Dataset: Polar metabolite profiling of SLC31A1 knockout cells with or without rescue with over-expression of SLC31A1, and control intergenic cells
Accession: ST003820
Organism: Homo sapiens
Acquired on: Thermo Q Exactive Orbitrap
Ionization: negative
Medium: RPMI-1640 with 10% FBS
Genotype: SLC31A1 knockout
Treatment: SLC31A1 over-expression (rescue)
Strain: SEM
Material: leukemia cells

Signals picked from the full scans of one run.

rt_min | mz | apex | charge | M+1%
18.14 | 774.727 | 4.6e5 | - | -
18.14 | 880.693 | 3.7e5 | - | -
18.14 | 500.825 | 3.7e5 | - | -
18.14 | 701.750 | 3.6e5 | - | -
18.14 | 575.789 | 3.3e5 | - | -
18.14 | 648.768 | 3.1e5 | 2 | 45
18.16 | 681.754 | 3.3e5 | 1 | 43
18.17 | 328.889 | 6.0e5 | - | -
18.17 | 856.674 | 5.8e5 | - | -
18.17 | 750.710 | 5.7e5 | - | -
18.17 | 684.739 | 4.3e5 | - | -
18.17 | 636.758 | 3.8e5 | 1 | 17
18.17 | 689.741 | 3.2e5 | - | -
18.19 | 644.746 | 1.3e6 | 1 | 10
18.19 | 312.875 | 1.1e6 | - | -
18.19 | 363.860 | 9.4e5 | 1 | 20
18.19 | 383.856 | 6.6e5 | 1 | 15
18.20 | 538.781 | 2.5e6 | 1 | 6
18.20 | 578.774 | 1.5e6 | 1 | 6
18.20 | 424.829 | 8.1e5 | 1 | 26
18.20 | 872.647 | 3.2e5 | - | -
18.22 | 594.748 | 9.3e5 | 1 | 8
18.22 | 300.872 | 9.7e5 | - | -
18.22 | 660.720 | 8.5e5 | 1 | 19
18.22 | 222.924 | 8.1e5 | - | -
18.22 | 311.881 | 6.3e5 | - | -
18.22 | 288.896 | 5.5e5 | - | -
18.22 | 371.847 | 5.0e5 | 1 | 32
18.22 | 766.683 | 4.1e5 | - | -
18.22 | 782.658 | 3.5e5 | - | -
18.22 | 532.773 | 3.4e5 | - | -
18.22 | 888.620 | 3.1e5 | - | -
18.24 | 554.755 | 1.7e6 | 1 | 6
18.25 | 488.783 | 2.8e6 | 1 | 5
18.25 | 161.958 | 8.6e5 | - | -
18.25 | 610.722 | 6.7e5 | 1 | 4
18.25 | 304.870 | 6.0e5 | - | -
18.25 | 676.694 | 5.7e5 | 1 | 16
18.25 | 184.929 | 5.2e5 | - | -
18.25 | 344.862 | 3.5e5 | - | -
18.27 | 570.729 | 1.3e6 | 1 | 11
18.27 | 626.696 | 4.1e5 | 1 | 6
18.27 | 692.668 | 3.8e5 | 1 | 20
18.28 | 200.942 | 2.8e6 | - | -
18.28 | 262.878 | 2.7e6 | - | -
18.28 | 156.952 | 2.3e6 | - | -
18.28 | 504.757 | 1.8e6 | 1 | 5
18.28 | 118.958 | 1.2e6 | - | -
18.30 | 464.764 | 3.1e6 | 1 | 7
18.30 | 586.703 | 9.3e5 | - | -
18.30 | 588.701 | 3.7e5 | - | -
18.30 | 548.747 | 3.2e5 | - | -
18.30 | 564.721 | 3.6e5 | - | -
18.33 | 128.035 | 1.5e6 | - | -
18.33 | 520.731 | 1.2e6 | 1 | 7
18.33 | 141.974 | 9.0e5 | - | -
18.33 | 602.677 | 7.1e5 | 1 | 8
18.33 | 119.002 | 6.8e5 | - | -
18.33 | 261.883 | 3.9e5 | - | -
18.33 | 238.898 | 3.5e5 | - | -
18.33 | 642.670 | 3.5e5 | - | -
18.35 | 480.738 | 2.2e6 | 1 | 5
18.35 | 320.844 | 1.2e6 | 1 | 4
18.36 | 154.916 | 3.5e6 | - | -
18.36 | 536.705 | 7.0e5 | 1 | 3
18.36 | 196.906 | 5.1e5 | - | -
18.36 | 177.931 | 5.1e5 | - | -
18.36 | 618.651 | 4.9e5 | - | -
18.36 | 580.695 | 3.4e5 | 1 | 4
18.38 | 238.859 | 3.6e6 | - | -
18.38 | 414.767 | 2.3e6 | 1 | 4
18.39 | 72.970 | 2.9e6 | - | -
18.39 | 496.713 | 1.2e6 | 1 | 5
18.39 | 216.916 | 1.1e6 | - | -
18.39 | 97.984 | 8.5e5 | - | -
18.39 | 156.914 | 5.4e5 | - | -
18.39 | 458.757 | 3.4e5 | 1 | 3
18.39 | 512.686 | 3.1e5 | 1 | 4
18.41 | 374.774 | 1.9e6 | 1 | 4
18.41 | 336.818 | 1.4e6 | - | -
18.41 | 430.740 | 6.3e5 | 1 | 2
18.41 | 210.882 | 5.4e5 | - | -
18.41 | 338.816 | 4.6e5 | - | -
18.41 | 552.679 | 3.5e5 | - | -
18.41 | 436.775 | 3.5e5 | 1 | 10
18.44 | 228.932 | 8.1e5 | - | -
18.44 | 117.955 | 7.9e5 | - | -
18.44 | 350.871 | 5.4e5 | - | -
18.44 | 172.926 | 3.7e5 | - | -
18.58 | 244.906 | 2.0e6 | 1 | 2
18.58 | 162.960 | 1.7e6 | - | -
18.58 | 228.932 | 7.8e5 | - | -
18.58 | 188.939 | 7.0e5 | - | -
18.58 | 310.878 | 6.6e5 | - | -
18.58 | 366.845 | 6.2e5 | - | -
18.58 | 432.921 | 6.0e5 | - | -
18.58 | 350.871 | 3.5e5 | - | -
18.63 | 94.993 | 5.5e5 | - | -
18.66 | 76.970 | 1.3e6 | - | -
18.66 | 162.940 | 3.5e5 | - | -
